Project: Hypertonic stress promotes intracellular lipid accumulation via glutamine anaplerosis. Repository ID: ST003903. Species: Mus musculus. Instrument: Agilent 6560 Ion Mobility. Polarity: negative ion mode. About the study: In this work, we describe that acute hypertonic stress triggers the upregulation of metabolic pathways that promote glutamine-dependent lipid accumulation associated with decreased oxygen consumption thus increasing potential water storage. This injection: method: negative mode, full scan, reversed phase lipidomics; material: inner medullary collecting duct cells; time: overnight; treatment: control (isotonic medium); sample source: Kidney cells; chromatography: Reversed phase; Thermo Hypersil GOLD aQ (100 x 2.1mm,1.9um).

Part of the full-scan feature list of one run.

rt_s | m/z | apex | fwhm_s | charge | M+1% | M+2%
1361 | 489.271 | 8.2e3 | 19 | - | - | -
1363 | 187.097 | 8.0e3 | 36 | - | - | -
1363 | 159.066 | 8.0e3 | 26 | - | - | -
1366 | 229.144 | 1.3e4 | 436 | - | - | -
1366 | 335.004 | 7.8e3 | 23 | - | - | -
1367 | 872.637 | 2.1e4 | 17 | 1 | 52 | -
1367 | 242.991 | 9.3e3 | 8 | - | - | -
1368 | 842.591 | 1.8e4 | 17 | - | - | -
1368 | 373.186 | 9.9e3 | 221 | - | - | -
1368 | 345.155 | 8.1e3 | 46 | - | - | -
1368 | 359.169 | 7.8e3 | 23 | - | - | -
1369 | 802.560 | 1.7e4 | 20 | 1 | 48 | -
1369 | 774.550 | 1.1e4 | 17 | 1 | 44 | -
1369 | 315.144 | 8.6e3 | 33 | - | - | -
1370 | 786.529 | 2.1e4 | 19 | 1 | 51 | -
1370 | 814.559 | 1.7e4 | 15 | 1 | 52 | -
1370 | 812.542 | 1.2e4 | 17 | 1 | 51 | -
1370 | 870.622 | 1.2e4 | 16 | 1 | 62 | -
1370 | 273.098 | 8.4e3 | 22 | - | - | -
1370 | 331.175 | 8.3e3 | 23 | - | - | -
1371 | 259.118 | 1.6e4 | 34 | - | - | -
1371 | 843.593 | 1.1e4 | 14 | - | - | -
1371 | 257.103 | 7.9e3 | 19 | - | - | -
1372 | 100.933 | 1.1e4 | 31 | - | - | -
1373 | 215.092 | 1.4e4 | 191 | - | - | -
1374 | 245.103 | 8.5e3 | 23 | - | - | -
1374 | 331.003 | 7.8e3 | 7 | - | - | -
1376 | 145.050 | 1.5e4 | 23 | - | - | -
1378 | 804.573 | 1.1e4 | 33 | 1 | 42 | -
1379 | 596.526 | 2.2e4 | 17 | 1 | 40 | -
1380 | 231.087 | 2.3e4 | 21 | - | - | -
1390 | 146.965 | 1.2e4 | 27 | - | - | -
1403 | 304.913 | 8.6e3 | 20 | - | - | -
1408 | 136.983 | 1.4e4 | 26 | - | - | -
1410 | 184.950 | 1.0e4 | 21 | - | - | -
1412 | 210.949 | 8.3e3 | 25 | - | - | -
1420 | 206.972 | 1.6e4 | 74 | 1 | 8 | -
1637 | 187.097 | 7.8e3 | 13 | - | - | -
1642 | 180.988 | 1.4e4 | 27 | - | - | -
1656 | 276.994 | 1.1e4 | 48 | - | - | -
1666 | 245.000 | 9.1e3 | 28 | - | - | -
1672 | 421.186 | 2.2e4 | 8 | 1 | 25 | -
1672 | 201.113 | 8.7e3 | 14 | 1 | 20 | -
1679 | 230.990 | 1.1e4 | 14 | - | - | -
1681 | 264.992 | 7.8e3 | 38 | - | - | -
1693 | 262.997 | 9.3e3 | 23 | - | - | -
1695 | 273.009 | 9.0e3 | 9 | - | - | -
1696 | 230.987 | 1.0e4 | 47 | - | - | -
1696 | 283.005 | 7.9e3 | 11 | - | - | -
1697 | 289.006 | 9.7e3 | 114 | - | - | -
1698 | 294.997 | 8.3e3 | 42 | - | - | -
1702 | 236.996 | 9.1e3 | 96 | - | - | -
1703 | 323.011 | 1.0e4 | 84 | - | - | -
1703 | 264.995 | 8.1e3 | 15 | - | - | -
1704 | 276.996 | 8.6e3 | 25 | - | - | -
1706 | 387.020 | 1.1e4 | 39 | - | - | -
1707 | 401.008 | 9.7e3 | 29 | - | - | -
1708 | 215.128 | 1.4e4 | 9 | 1 | 17 | -
1709 | 326.997 | 9.7e3 | 54 | - | - | -
1710 | 269.000 | 1.1e4 | 92 | - | - | -
1710 | 252.991 | 7.8e3 | 66 | - | - | -
1712 | 254.988 | 9.9e3 | 51 | - | - | -
1715 | 262.995 | 9.9e3 | 35 | - | - | -
1718 | 264.992 | 9.4e3 | 20 | - | - | -
1719 | 305.003 | 8.5e3 | 17 | - | - | -
1720 | 280.998 | 9.5e3 | 35 | - | - | -
1720 | 324.999 | 8.6e3 | 32 | - | - | -
1720 | 295.000 | 8.3e3 | 63 | - | - | -
1720 | 266.987 | 8.1e3 | 27 | - | - | -
1724 | 321.008 | 9.6e3 | 95 | - | - | -
1725 | 257.002 | 8.2e3 | 87 | - | - | -
1726 | 304.998 | 7.7e3 | 12 | - | - | -
1727 | 286.996 | 1.2e4 | 30 | - | - | -
1727 | 247.000 | 8.4e3 | 131 | - | - | -
1730 | 264.995 | 8.3e3 | 6 | - | - | -
1731 | 298.999 | 9.3e3 | 47 | - | - | -
1731 | 327.003 | 9.0e3 | 11 | - | - | -
1735 | 319.002 | 1.2e4 | 63 | - | - | -
1735 | 337.005 | 8.8e3 | 34 | - | - | -
1738 | 501.026 | 9.7e3 | 10 | - | - | -
1739 | 323.006 | 1.1e4 | 38 | - | - | -
1740 | 369.003 | 1.1e4 | 93 | - | - | -
1741 | 229.144 | 1.6e4 | 8 | 1 | 14 | -
1743 | 445.017 | 9.1e3 | 56 | - | - | -
1744 | 353.008 | 8.8e3 | 88 | - | - | -
1745 | 292.990 | 7.9e3 | 5 | - | - | -
1746 | 431.012 | 9.2e3 | 39 | - | - | -
1747 | 280.996 | 9.1e3 | 59 | - | - | -
1748 | 379.008 | 9.0e3 | 58 | - | - | -
1749 | 304.998 | 8.4e3 | 5 | - | - | -
1751 | 324.997 | 1.1e4 | 50 | - | - | -
1751 | 331.001 | 1.0e4 | 55 | - | - | -
1752 | 469.023 | 1.2e4 | 48 | - | - | -
1752 | 337.005 | 8.7e3 | 10 | - | - | -
1753 | 365.011 | 8.9e3 | 107 | - | - | -
1753 | 262.999 | 8.0e3 | 7 | - | - | -
1754 | 236.995 | 8.7e3 | 25 | - | - | -
1758 | 268.998 | 8.3e3 | 13 | - | - | -
1759 | 305.002 | 1.0e4 | 8 | - | - | -
1760 | 254.992 | 8.0e3 | 9 | - | - | -
